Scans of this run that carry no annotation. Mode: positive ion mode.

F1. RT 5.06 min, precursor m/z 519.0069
126.022 446
338.254 254
355.263 258
417.933 254
429.182 242
480.271 250
481.284 655
498.495 999
499.001 237
507.492 311

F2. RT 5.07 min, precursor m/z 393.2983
112.093 355
149.023 110
185.899 116
196.038 107
239.129 116
274.935 113
292.796 143
308.004 128
336.320 101
393.299 999

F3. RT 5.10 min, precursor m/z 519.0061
126.023 446
337.258 300
462.264 365
462.306 269
463.268 261
473.117 280
480.277 711
481.277 277
482.290 311
507.498 999

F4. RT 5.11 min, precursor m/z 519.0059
126.023 617
147.119 250
337.251 180
356.267 208
462.265 547
463.273 266
480.282 999
481.279 321
498.489 360
507.504 785

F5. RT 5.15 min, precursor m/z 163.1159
81.033 697
99.063 790
99.947 743
105.036 929
123.019 767
128.954 743
142.918 999
149.063 906
150.021 906
163.112 790

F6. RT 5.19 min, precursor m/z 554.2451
235.990 232
271.978 157
338.925 186
398.445 157
456.223 157
514.897 160
518.221 327
519.224 193
536.240 157
554.245 999

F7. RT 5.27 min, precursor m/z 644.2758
435.335 43
500.214 94
518.228 184
536.236 170
537.233 92
554.156 57
554.245 999
555.245 202
572.254 154
573.251 53

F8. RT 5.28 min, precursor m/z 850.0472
175.991 82
212.917 89
471.953 68
655.983 83
675.982 85
722.096 65
768.941 59
808.001 999
809.006 219
850.045 168

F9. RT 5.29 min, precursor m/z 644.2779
495.259 114
500.221 226
518.224 434
536.238 226
554.241 999
555.249 453
556.240 144
556.266 116
572.259 481
573.257 116

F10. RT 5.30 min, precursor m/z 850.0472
119.087 47
175.993 46
185.954 43
248.916 54
319.931 53
411.943 48
563.955 80
808.001 999
808.997 129
850.051 194

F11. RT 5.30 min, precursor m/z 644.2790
289.133 216
518.218 255
536.235 422
554.257 999
555.251 317
556.268 317
566.324 229
570.230 220
572.259 924
642.400 216

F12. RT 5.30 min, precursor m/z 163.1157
107.017 565
110.040 526
117.057 697
128.054 789
137.060 999
137.981 579
138.055 670
140.059 605
146.998 539
149.067 946

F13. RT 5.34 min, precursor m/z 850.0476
165.943 65
225.932 92
227.929 123
245.936 105
248.916 108
451.951 65
675.984 88
807.997 999
809.008 292
850.046 156

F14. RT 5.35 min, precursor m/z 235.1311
84.961 141
114.923 204
151.043 149
165.049 141
172.953 145
175.033 178
195.023 167
197.024 134
205.997 160
235.130 999

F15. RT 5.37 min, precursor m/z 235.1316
127.078 67
147.975 65
150.022 70
160.081 65
174.030 67
202.121 64
216.923 64
217.122 102
219.027 64
235.131 999

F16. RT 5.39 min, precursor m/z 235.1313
96.940 101
110.983 108
128.052 106
132.992 98
151.973 103
162.008 108
176.115 93
191.022 142
200.090 108
235.132 999

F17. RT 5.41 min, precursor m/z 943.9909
116.040 185
193.087 185
240.155 185
335.376 209
354.044 243
416.873 176
464.927 176
512.916 200
622.729 219
944.002 999

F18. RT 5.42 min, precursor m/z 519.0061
126.023 999
173.134 251
335.078 213
338.266 238
462.269 510
463.271 213
480.273 485
498.295 259
498.492 361
507.502 515

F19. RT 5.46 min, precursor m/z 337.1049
116.015 86
169.013 102
199.047 91
246.983 86
253.924 86
278.139 105
284.103 88
284.907 107
328.125 116
337.107 999

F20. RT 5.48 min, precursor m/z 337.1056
134.959 94
146.999 123
217.078 72
220.086 74
228.046 74
232.925 89
235.136 90
243.117 74
277.141 307
337.103 999

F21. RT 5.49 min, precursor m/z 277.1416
113.019 125
119.088 95
164.870 90
189.036 86
195.970 107
203.082 88
215.945 88
235.084 134
248.008 84
277.139 999

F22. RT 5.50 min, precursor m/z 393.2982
130.895 222
166.982 204
184.945 204
245.129 240
269.959 199
312.016 204
330.111 213
338.994 213
391.142 254
393.302 999

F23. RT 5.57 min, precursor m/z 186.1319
75.027 152
99.064 98
127.094 125
135.088 130
145.107 231
163.117 999
163.940 79
181.127 345
181.946 79
186.135 212

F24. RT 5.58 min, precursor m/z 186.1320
75.028 106
127.094 182
128.097 64
143.921 58
145.105 229
163.116 999
164.060 60
164.118 94
181.128 250
186.130 145

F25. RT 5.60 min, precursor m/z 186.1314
75.027 67
95.016 59
99.063 49
127.094 161
145.106 426
163.116 999
164.063 40
164.116 63
181.129 218
186.131 211

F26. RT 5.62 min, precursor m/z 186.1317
75.028 135
93.037 54
117.075 61
127.095 205
128.094 56
145.104 384
163.116 999
164.120 85
181.127 340
186.134 201

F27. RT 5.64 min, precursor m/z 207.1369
84.958 386
98.009 168
100.081 143
100.993 197
125.988 189
142.083 139
143.058 139
143.996 235
193.986 155
207.139 999

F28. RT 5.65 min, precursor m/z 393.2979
84.090 92
98.988 94
99.049 94
139.075 94
165.007 133
239.048 94
289.943 96
310.999 100
391.208 107
393.299 999

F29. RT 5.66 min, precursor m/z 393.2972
86.098 126
146.999 142
184.943 118
219.978 142
226.048 110
298.101 115
343.046 115
353.952 137
367.018 159
393.297 999

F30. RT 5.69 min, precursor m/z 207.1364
84.960 77
116.009 61
125.986 81
131.004 48
146.995 105
156.063 58
164.963 67
167.079 48
182.972 47
207.137 999

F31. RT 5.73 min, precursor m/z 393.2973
149.021 173
158.054 246
196.111 173
200.963 151
215.013 160
260.955 177
316.054 169
317.029 182
346.142 151
393.301 999

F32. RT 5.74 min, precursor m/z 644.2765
500.212 147
501.206 53
518.227 130
536.235 227
539.235 60
554.245 999
555.253 376
556.246 92
572.258 57
595.302 51

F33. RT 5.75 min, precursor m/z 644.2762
115.038 87
240.986 97
393.291 101
438.119 129
441.063 99
500.210 140
518.224 113
536.238 243
554.245 999
555.248 554

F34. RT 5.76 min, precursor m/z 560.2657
313.047 123
320.962 131
385.219 174
468.497 137
498.478 126
506.123 166
519.495 140
526.987 171
558.248 160
560.265 999

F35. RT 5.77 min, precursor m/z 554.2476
243.107 119
433.920 116
455.954 153
493.706 122
500.238 139
518.224 443
519.223 133
531.507 119
536.233 287
554.244 999

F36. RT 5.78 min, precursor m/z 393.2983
159.996 932
160.995 932
174.912 999
190.933 799
214.033 710
299.985 955
328.974 999
333.176 710
360.194 844
376.304 866

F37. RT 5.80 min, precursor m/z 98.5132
87.004 999
96.013 319

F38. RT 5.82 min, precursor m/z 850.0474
124.048 64
299.926 166
319.931 111
468.331 76
675.981 85
705.187 64
765.477 61
807.997 999
809.001 243
850.046 103

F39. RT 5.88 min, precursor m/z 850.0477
227.927 99
246.928 93
299.923 101
319.940 74
563.964 69
693.987 76
808.005 999
808.997 200
810.000 66
850.040 185

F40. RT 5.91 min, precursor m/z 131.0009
80.932 229
83.008 326
86.098 414
88.950 370
100.993 237
112.992 377
113.062 237
121.964 999
123.968 355
131.003 259

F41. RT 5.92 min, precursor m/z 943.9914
320.030 121
323.130 128
389.913 121
412.941 124
508.833 124
550.891 164
571.840 156
711.832 153
749.765 128
943.996 999

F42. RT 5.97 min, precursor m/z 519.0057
352.025 315
371.037 205
462.261 282
462.296 307
480.279 282
486.104 225
498.497 999
498.691 369
507.498 213
516.508 209

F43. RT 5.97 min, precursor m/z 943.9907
83.013 152
236.977 138
259.083 128
438.535 175
446.306 142
485.249 128
529.496 132
789.891 138
858.400 149
943.986 999

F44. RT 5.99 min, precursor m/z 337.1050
130.999 116
174.073 109
193.089 102
205.996 125
275.839 102
278.926 111
331.212 168
331.921 104
335.155 107
337.104 999

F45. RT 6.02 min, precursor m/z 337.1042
160.931 113
181.125 75
215.036 69
215.057 67
216.942 76
242.966 73
274.888 71
279.093 93
289.134 89
337.103 999

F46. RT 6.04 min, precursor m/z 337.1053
96.018 153
137.100 153
142.965 160
165.010 145
190.127 142
207.025 145
237.146 201
294.893 142
313.200 194
337.106 999

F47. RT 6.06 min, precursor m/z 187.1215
75.028 172
142.070 172
145.109 124
145.924 73
163.117 117
164.065 110
170.008 73
181.948 130
183.130 70
187.124 999

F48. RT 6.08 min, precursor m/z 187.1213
123.013 88
129.058 139
131.974 97
133.044 99
145.950 94
163.122 426
163.937 105
165.073 136
181.933 105
187.123 999

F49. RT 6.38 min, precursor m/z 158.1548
76.929 75
95.086 129
98.990 111
106.989 118
119.036 122
131.971 72
133.989 100
142.953 129
149.940 107
158.155 999

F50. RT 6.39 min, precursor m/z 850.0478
217.966 78
236.960 65
462.004 60
543.966 69
655.963 59
779.889 59
808.002 999
809.006 231
809.999 71
850.054 194

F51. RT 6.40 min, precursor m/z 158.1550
114.962 122
115.959 103
128.951 72
133.969 122
135.946 95
147.032 182
148.996 122
158.157 999

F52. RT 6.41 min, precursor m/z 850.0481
183.110 57
184.078 68
245.934 169
299.928 58
655.973 79
675.969 63
782.993 71
808.000 999
809.011 244
850.055 265

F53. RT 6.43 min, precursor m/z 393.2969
123.044 156
167.042 127
176.121 147
186.964 113
189.007 139
215.095 121
319.733 113
337.202 110
365.000 110
393.302 999

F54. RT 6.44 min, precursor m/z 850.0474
155.985 67
173.124 64
175.988 100
386.245 64
543.954 98
665.986 61
675.978 105
807.995 999
809.004 82
850.052 199

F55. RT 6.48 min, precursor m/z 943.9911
336.357 127
398.933 172
438.400 127
582.917 127
606.763 122
627.530 302
633.366 202
638.536 125
876.859 199
943.996 999

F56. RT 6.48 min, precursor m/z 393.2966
90.052 101
179.036 84
197.060 131
221.084 104
292.985 94
330.233 113
369.044 109
369.157 96
391.247 113
393.300 999

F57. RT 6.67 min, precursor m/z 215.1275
105.054 999
133.926 196
144.001 174
159.078 174
163.004 174
165.003 196
165.138 187
192.997 251
202.081 221
202.122 408

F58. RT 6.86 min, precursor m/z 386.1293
158.933 125
165.057 139
189.009 122
209.026 110
229.106 794
230.115 431
239.052 122
249.016 122
293.076 122
386.133 999

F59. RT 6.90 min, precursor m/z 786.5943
95.089 95
129.101 74
184.075 999
185.084 104
292.017 79
419.128 125
490.801 78
603.545 97
782.111 78
786.602 282

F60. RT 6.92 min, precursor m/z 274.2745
88.076 113
101.003 125
130.968 108
205.013 110
216.139 92
239.058 128
246.032 97
251.157 102
254.250 151
274.276 999

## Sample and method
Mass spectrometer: maXis 4G
Study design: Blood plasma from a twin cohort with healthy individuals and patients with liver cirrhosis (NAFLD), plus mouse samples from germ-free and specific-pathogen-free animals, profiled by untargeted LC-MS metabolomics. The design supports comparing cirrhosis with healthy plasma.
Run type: blank
Title: Nobel twin study blood plasma
MassIVE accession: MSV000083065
